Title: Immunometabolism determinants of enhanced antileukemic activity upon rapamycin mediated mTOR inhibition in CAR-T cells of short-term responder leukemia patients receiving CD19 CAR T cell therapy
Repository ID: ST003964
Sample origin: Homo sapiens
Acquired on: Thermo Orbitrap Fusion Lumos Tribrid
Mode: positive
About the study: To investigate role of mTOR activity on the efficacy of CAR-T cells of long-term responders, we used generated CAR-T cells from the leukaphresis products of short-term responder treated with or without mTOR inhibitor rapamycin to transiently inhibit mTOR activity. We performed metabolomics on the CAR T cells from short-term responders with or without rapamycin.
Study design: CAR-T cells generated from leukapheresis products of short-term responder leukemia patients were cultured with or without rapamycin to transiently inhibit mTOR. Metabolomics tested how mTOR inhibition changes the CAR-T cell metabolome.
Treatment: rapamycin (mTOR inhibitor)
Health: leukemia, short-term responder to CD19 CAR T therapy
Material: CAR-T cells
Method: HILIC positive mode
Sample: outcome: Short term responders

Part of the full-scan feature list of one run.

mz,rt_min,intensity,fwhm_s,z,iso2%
800.6154,5.40,6.6e5,17,-,-
95.0603,5.40,4.8e5,91,-,-
771.6083,5.40,2.8e5,13,-,-
200.2373,5.40,1.9e5,36,-,-
284.3317,5.40,1.4e5,4,-,-
137.0457,5.41,1.4e6,3,-,-
716.5585,5.41,3.4e5,15,-,-
146.1175,5.41,2.6e5,16,-,-
121.9661,5.42,1.5e6,7,-,-
123.9643,5.42,7.3e5,89,-,-
772.6211,5.42,5.6e5,19,-,-
270.2427,5.42,1.4e5,6,-,-
145.9792,5.43,3.8e5,13,-,-
801.6189,5.43,3.5e5,17,-,-
104.9922,5.43,2.8e5,4,-,-
187.9569,5.43,1.8e5,14,-,-
75.0997,5.44,6.3e5,27,-,-
774.6367,5.44,6.1e5,17,-,-
87.4015,5.44,1.4e5,19,-,-
199.1804,5.44,1.3e5,6,-,-
96.0444,5.44,1.3e5,5,-,-
156.1131,5.45,5.1e5,46,-,-
802.6298,5.45,3.5e5,18,-,-
799.6031,5.45,1.8e5,16,-,-
162.9689,5.45,1.2e5,9,-,-
102.0913,5.46,3.5e5,119,-,-
584.5118,5.46,1.9e5,13,-,-
87.5114,5.46,1.6e5,19,-,-
80.5029,5.46,1.5e5,14,-,-
665.4605,5.46,1.2e5,5,-,-
473.2649,5.47,1.4e5,15,-,-
99.0553,5.48,7.4e5,27,-,-
211.9930,5.48,2.1e5,17,-,-
102.1337,5.48,1.7e5,9,-,-
137.0961,5.48,1.6e5,34,-,-
107.0603,5.48,1.5e5,38,-,-
164.0068,5.48,1.4e5,7,-,-
102.1316,5.49,4.7e5,10,-,-
364.2611,5.49,2.5e5,17,-,-
484.2817,5.49,2.5e5,20,-,-
268.1041,5.49,2.4e5,15,-,-
803.6346,5.49,2.4e5,15,-,-
740.5569,5.49,1.8e5,14,-,-
262.1916,5.49,1.7e5,49,-,-
815.6972,5.49,1.5e5,3,-,-
195.1380,5.49,1.4e5,7,-,-
429.0886,5.49,1.2e5,6,-,-
385.3465,5.49,1.2e5,11,-,-
81.0447,5.50,7.8e5,8,-,-
100.0757,5.50,7.0e5,26,-,-
169.0859,5.50,1.6e5,9,-,-
343.2956,5.50,1.2e5,3,-,-
312.3628,5.50,1.1e5,9,-,-
775.6406,5.51,3.1e5,16,-,-
87.3998,5.51,2.7e5,15,-,-
361.2739,5.51,2.5e5,21,-,-
87.6238,5.51,2.4e5,13,-,-
87.7354,5.51,1.4e5,17,-,-
758.6050,5.51,1.4e5,4,-,-
718.5745,5.52,1.4e6,30,1,-
754.5717,5.52,1.0e6,34,-,-
230.1401,5.52,3.9e5,330,-,-
283.1752,5.52,2.3e5,47,-,-
609.5242,5.52,1.8e5,29,-,-
230.2480,5.52,1.8e5,46,-,-
98.9842,5.52,1.8e5,50,-,-
87.6254,5.52,1.6e5,15,-,-
356.0700,5.52,1.5e5,13,-,-
87.1760,5.52,1.4e5,8,-,-
556.4421,5.52,1.3e5,3,-,-
87.5129,5.52,1.2e5,8,-,-
184.0734,5.53,6.7e5,40,-,-
773.5875,5.54,4.3e5,18,-,-
583.5085,5.54,3.8e5,14,-,-
754.5367,5.55,1.4e5,3,-,-
218.1541,5.55,1.3e5,11,-,-
168.1131,5.55,1.2e5,14,-,-
157.1335,5.56,1.6e5,9,-,-
388.2542,5.56,1.5e5,35,-,-
445.1202,5.56,1.5e5,32,-,-
214.9875,5.56,1.4e5,23,-,-
468.3892,5.57,1.8e5,22,-,-
179.1066,5.57,1.3e5,6,-,-
164.0068,5.57,1.1e5,5,-,-
512.4157,5.57,1.4e5,31,-,-
354.3367,5.57,1.3e5,11,-,-
364.1422,5.57,1.3e5,6,-,-
776.6088,5.58,3.7e5,12,-,-
424.3635,5.58,1.9e5,39,-,-
337.1428,5.58,1.3e5,3,-,-
97.0760,5.59,7.9e5,23,-,-
722.5111,5.59,4.1e5,19,1,-
306.0053,5.59,3.6e5,15,-,-
665.4617,5.59,1.3e5,3,-,-
717.5600,5.59,1.2e5,4,-,-
755.5770,5.60,4.1e5,27,1,-
764.5588,5.60,1.5e5,4,-,-
195.1380,5.60,1.5e5,4,-,-
111.0552,5.61,9.2e5,15,-,-
772.5840,5.61,8.8e5,21,-,-
